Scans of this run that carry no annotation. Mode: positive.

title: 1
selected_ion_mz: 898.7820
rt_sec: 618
mass: [881.7501, 601.5120, 599.4968, 898.7753, 603.5263, 863.7441, 263.2368, 339.2889, 895.9014, 337.2734, 575.5008, 603.1216, 261.2216, 265.2525, 625.5157, 627.5312, 601.1042, 602.9172]
h: [999, 980, 869, 592, 297, 197, 134, 105, 92, 91, 89, 81, 71, 65, 60, 59, 57, 52]

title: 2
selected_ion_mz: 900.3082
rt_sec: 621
mass: [602.5193, 600.5047, 601.5152, 882.7590, 599.5015, 603.5256, 883.7632, 604.5364, 864.7486, 576.5035, 626.5195, 263.2374, 605.5374, 339.2893, 578.5242, 575.5005]
h: [999, 773, 613, 359, 349, 269, 143, 135, 44, 40, 39, 30, 27, 24, 21, 21]

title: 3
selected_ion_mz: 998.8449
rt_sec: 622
mass: [653.5527, 651.5332, 195.0362, 601.5226, 699.5836, 677.5433, 649.5143, 981.8151, 549.5071, 118.0851, 701.6068, 295.2542, 575.5132, 854.6976, 193.0205, 727.6262, 699.5240, 904.7617]
h: [999, 676, 580, 441, 425, 334, 286, 201, 188, 186, 184, 184, 180, 157, 149, 144, 142, 129]

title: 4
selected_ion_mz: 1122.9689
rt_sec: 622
mass: [1104.9666, 1122.9785, 620.5963, 648.6291, 696.6843, 485.3815, 592.5684, 928.7666, 602.5816, 638.6043, 457.3509, 513.4117, 1105.9696, 1087.9501, 676.6567, 630.6176, 610.5739, 666.6371]
h: [999, 739, 130, 83, 63, 62, 62, 48, 47, 46, 39, 37, 37, 33, 30, 29, 29, 29]

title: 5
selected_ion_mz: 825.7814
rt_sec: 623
mass: [551.4935, 552.4965, 550.4894, 579.5226, 553.5082, 580.5277, 525.4769, 554.5107, 524.4728, 526.4814, 578.5208, 549.4877, 523.4695, 577.5203, 823.1149]
h: [999, 970, 505, 345, 333, 315, 292, 275, 203, 170, 143, 112, 51, 29, 22]

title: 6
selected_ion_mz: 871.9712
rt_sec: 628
mass: [574.4880, 573.4842, 184.0727, 854.7261, 600.5043, 575.5035, 576.5018, 599.4924, 598.4944, 836.7171, 597.4921, 571.4670, 602.5272, 599.5180, 572.4664, 572.4897, 687.6409, 686.6197]
h: [999, 460, 432, 424, 417, 265, 222, 201, 177, 117, 112, 101, 96, 93, 92, 80, 72, 67]

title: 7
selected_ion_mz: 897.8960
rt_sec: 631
mass: [600.5043, 880.7413, 599.5001, 598.4898, 602.5184, 601.5157, 576.5025, 597.4820, 575.5036, 624.5022, 552.5058, 551.4950, 862.7206, 626.5167, 894.8843, 261.2207, 263.2368, 574.4921]
h: [999, 542, 460, 190, 142, 137, 120, 104, 92, 77, 56, 49, 46, 37, 26, 22, 22, 21]

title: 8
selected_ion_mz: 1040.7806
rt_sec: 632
mass: [195.0363, 1040.7866, 981.7370, 196.0389, 846.6891, 741.6325, 116.9696, 1023.8914, 743.6497]
h: [999, 925, 260, 116, 81, 56, 45, 42, 21]

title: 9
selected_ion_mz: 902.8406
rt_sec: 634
mass: [603.5227, 602.5186, 605.5377, 604.5350, 601.5153, 885.7767, 600.5045, 867.7684, 899.9016, 629.5402, 628.5339, 265.2521, 579.5237, 578.5186, 339.2891, 263.2367, 340.2923, 577.5098]
h: [999, 899, 642, 621, 468, 422, 87, 61, 51, 48, 37, 35, 35, 34, 33, 30, 29, 29]

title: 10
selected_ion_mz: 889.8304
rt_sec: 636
mass: [590.5217, 589.5175, 602.5225, 592.5375, 604.5363, 591.5346, 601.5181, 603.5354, 872.7760, 616.5352, 576.5058, 575.5056, 588.5031, 615.5389, 618.5521, 587.4959, 886.9577, 578.5206]
h: [999, 527, 476, 462, 410, 256, 243, 190, 142, 112, 95, 57, 51, 45, 37, 24, 21, 21]

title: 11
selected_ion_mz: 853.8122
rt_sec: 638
mass: [579.5242, 580.5280, 553.5079, 578.5215, 554.5123, 552.5063, 577.5139, 551.5023]
h: [999, 828, 433, 432, 316, 259, 99, 84]

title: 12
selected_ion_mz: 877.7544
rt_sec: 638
mass: [578.5176, 604.5339, 577.5146, 603.5305, 576.5053, 860.7749, 580.5331, 575.5017, 606.5494, 579.5319, 874.9865, 265.2534, 605.5503, 266.2572, 339.2894, 239.2373]
h: [999, 852, 830, 654, 190, 156, 108, 102, 83, 69, 65, 61, 40, 30, 26, 23]

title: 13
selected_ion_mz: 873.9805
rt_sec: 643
mass: [576.5059, 575.5026, 602.5220, 574.4897, 600.5059, 856.7433, 601.5184, 573.4854, 599.5018, 184.0733, 577.5166, 578.5226, 838.7358, 603.5322, 263.2379, 870.9638, 689.6408, 604.5346]
h: [999, 643, 538, 519, 475, 386, 330, 273, 216, 169, 127, 66, 44, 37, 31, 29, 27, 23]

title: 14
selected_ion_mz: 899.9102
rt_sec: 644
mass: [602.5216, 600.5056, 601.5181, 882.7588, 599.5017, 604.5364, 603.5330, 864.7552, 578.5222, 263.2367, 896.8998, 626.5226]
h: [999, 664, 505, 481, 337, 69, 49, 38, 34, 24, 23, 21]

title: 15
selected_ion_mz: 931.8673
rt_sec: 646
mass: [631.5558, 632.5589, 630.5498, 914.8131, 604.5291, 603.5258, 633.5685, 605.5396, 634.5754, 606.5449, 629.5425, 59.0627, 602.5192, 601.5144, 607.5573, 628.5362, 608.5579, 873.7114]
h: [999, 970, 577, 500, 497, 483, 393, 385, 318, 276, 265, 239, 238, 121, 85, 72, 68, 62]

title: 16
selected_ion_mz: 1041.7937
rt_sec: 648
mass: [1041.7941, 195.0361, 981.7366, 883.7667, 959.8152, 116.9677, 1024.0061, 982.7520, 847.7097, 1023.9817, 1024.9098, 847.6821, 907.7574, 907.7933, 885.7921, 604.5369, 881.7747]
h: [999, 955, 165, 108, 68, 56, 55, 38, 32, 32, 28, 25, 25, 25, 23, 22, 21]

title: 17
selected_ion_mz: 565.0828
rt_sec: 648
mass: [371.0547, 195.0365, 329.0061, 565.0855, 310.9987, 353.0426, 268.9510, 116.9689]
h: [999, 285, 131, 93, 52, 44, 33, 31]

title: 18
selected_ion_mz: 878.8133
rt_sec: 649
mass: [577.5145, 605.5450, 579.5286, 878.8077, 578.5245, 604.5362, 551.5029, 861.7854, 875.9945, 265.2539, 607.1608, 239.2383, 607.5541, 575.6724, 267.2698, 603.6112, 603.5323, 313.2740]
h: [999, 945, 801, 501, 216, 105, 89, 80, 62, 59, 38, 38, 37, 30, 29, 29, 26, 23]

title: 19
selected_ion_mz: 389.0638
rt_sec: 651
mass: [195.0370, 116.9688, 371.0555, 134.9785, 389.0670, 152.9905]
h: [999, 307, 156, 45, 42, 23]

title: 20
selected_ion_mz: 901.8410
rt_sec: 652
mass: [602.5199, 601.5170, 604.5355, 603.5327, 884.7752, 600.5032, 866.7615, 265.2528, 339.2881, 263.2367, 898.9078]
h: [999, 634, 633, 359, 243, 44, 35, 24, 23, 23, 22]

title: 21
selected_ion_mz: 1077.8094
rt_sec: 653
mass: [1077.7979, 195.0363, 883.7654, 116.9676, 905.8060, 1059.9226, 882.7668, 905.8475, 910.7864]
h: [999, 779, 387, 36, 26, 25, 23, 20, 19]

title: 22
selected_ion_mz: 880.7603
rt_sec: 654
mass: [579.5250, 607.5551, 578.5209, 606.5517, 581.5387, 580.5355, 577.5174, 605.5483, 863.7906, 877.9910]
h: [999, 929, 855, 813, 695, 691, 293, 243, 35, 32]

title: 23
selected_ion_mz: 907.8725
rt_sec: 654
mass: [607.5546, 606.5472, 608.5583, 605.5408, 604.5366, 603.5330, 890.8130, 633.5695, 634.5740, 579.5237, 609.5698, 610.5701, 580.5245, 578.5182, 904.9217, 632.5669, 625.5159]
h: [999, 971, 809, 769, 374, 90, 70, 51, 49, 48, 41, 36, 35, 35, 32, 25, 20]

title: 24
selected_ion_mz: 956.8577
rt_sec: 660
mass: [956.8578, 657.5787, 659.5945, 601.5165, 629.5479, 939.8339, 631.5638, 655.5629, 603.5317, 599.5003, 100.1127, 605.5463, 633.5807, 921.8287, 683.5972, 627.5381, 953.7906, 607.5663]
h: [999, 228, 178, 120, 100, 97, 57, 51, 43, 40, 37, 33, 14, 13, 13, 12, 11, 10]

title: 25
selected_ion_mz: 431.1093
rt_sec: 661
mass: [237.0834, 195.0362, 116.9682, 431.1136, 134.9791]
h: [999, 784, 190, 55, 42]

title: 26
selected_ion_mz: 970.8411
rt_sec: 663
mass: [673.6086, 671.5933, 601.5145, 88.0772, 953.8364, 599.4994, 953.8746, 657.5838, 629.5441, 643.5598, 587.5035, 575.4971, 603.5325, 967.7283, 59.0625, 645.5803, 615.5311, 699.6231]
h: [999, 953, 905, 435, 195, 185, 143, 81, 73, 69, 65, 65, 60, 59, 57, 52, 50, 48]

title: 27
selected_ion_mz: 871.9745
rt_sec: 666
mass: [574.4896, 600.5044, 573.4850, 854.7295, 599.5042, 575.4993, 576.5064, 598.4935, 601.5179, 572.4772, 574.5593, 602.5250, 597.4874, 184.0733, 573.5613, 571.4752, 836.7188, 855.7590]
h: [999, 640, 636, 582, 377, 315, 300, 187, 160, 154, 113, 100, 80, 73, 60, 59, 50, 34]

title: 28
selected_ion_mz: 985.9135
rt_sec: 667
mass: [686.6157, 688.6308, 602.5204, 685.6109, 601.5173, 968.8709, 687.6259, 604.5373, 603.5297, 100.1133, 630.5529, 903.7419, 658.5853, 950.8611, 629.5508, 660.5982]
h: [999, 604, 565, 432, 363, 277, 253, 175, 139, 106, 50, 41, 40, 36, 28, 26]

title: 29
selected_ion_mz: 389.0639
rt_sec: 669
mass: [195.0367, 116.9688, 371.0554, 389.0659, 134.9792, 152.9898]
h: [999, 289, 167, 53, 44, 20]

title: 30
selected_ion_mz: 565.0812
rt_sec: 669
mass: [371.0542, 195.0361, 329.0070, 565.0811, 310.9955, 268.9502, 353.0432, 116.9684]
h: [999, 272, 146, 80, 66, 33, 33, 32]

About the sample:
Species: Mus musculus
Study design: Male mice of three strains (BKS, BL6, BTBR) with wild-type or db/+ or ob/+ genotypes were fed a control diet or a 54% lard high-fat diet for about 32 weeks. Lipidomics of sciatic nerve was used to find lipid changes linked to diet-induced peripheral neuropathy.
Genotype: wild type
Treatment: high-fat diet (54% kcal lard)
Material: sciatic nerve
Method: QTOF positive mode
Strain: BL6 (C57BL/6J)
Time: 36 weeks of age
Title: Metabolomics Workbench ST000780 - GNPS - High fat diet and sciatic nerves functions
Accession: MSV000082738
